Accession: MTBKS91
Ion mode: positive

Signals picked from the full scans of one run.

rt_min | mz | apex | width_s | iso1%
8.38 | 1062.549 | 9.4e4 | 8 | 48
8.38 | 540.291 | 9.3e4 | 8 | -
8.38 | 375.238 | 8.8e4 | 7 | -
8.38 | 183.101 | 7.9e4 | 10 | -
8.38 | 606.400 | 7.9e4 | 8 | -
8.38 | 171.034 | 5.8e4 | 216 | -
8.38 | 319.139 | 5.8e4 | 7 | -
8.38 | 844.400 | 5.4e4 | 9 | -
8.38 | 536.741 | 3.4e4 | 13 | -
8.38 | 173.030 | 3.1e4 | 29 | -
8.41 | 409.149 | 3.1e5 | 7 | -
8.41 | 680.400 | 1.4e5 | 7 | -
8.41 | 1136.549 | 1.2e5 | 7 | 67
8.41 | 427.160 | 9.9e4 | 7 | -
8.41 | 479.249 | 4.8e4 | 7 | -
8.41 | 579.241 | 4.4e4 | 26 | -
8.41 | 251.185 | 4.0e4 | 19 | -
8.41 | 1348.675 | 3.6e4 | 7 | -
8.41 | 492.207 | 3.2e4 | 8 | -
8.41 | 515.229 | 2.9e4 | 17 | -
8.41 | 444.186 | 2.9e4 | 13 | -
8.44 | 562.286 | 2.6e5 | 7 | 52
8.44 | 391.284 | 1.9e5 | 90 | -
8.44 | 430.368 | 1.5e5 | 7 | -
8.44 | 488.337 | 1.5e5 | 7 | -
8.44 | 458.158 | 1.0e5 | 7 | -
8.44 | 619.208 | 7.4e4 | 9 | -
8.44 | 197.877 | 5.3e4 | 14 | -
8.44 | 579.157 | 4.3e4 | 11 | -
8.44 | 229.107 | 3.5e4 | 14 | -
8.44 | 579.285 | 2.9e4 | 22 | -
8.47 | 969.398 | 2.5e5 | 8 | 41
8.47 | 259.081 | 1.7e5 | 8 | -
8.47 | 449.238 | 1.2e5 | 8 | -
8.47 | 317.196 | 1.0e5 | 11 | -
8.47 | 238.120 | 6.7e4 | 6 | -
8.47 | 1101.697 | 6.4e4 | 77 | -
8.47 | 137.132 | 5.9e4 | 9 | -
8.47 | 533.259 | 5.9e4 | 8 | -
8.47 | 794.363 | 4.1e4 | 13 | -
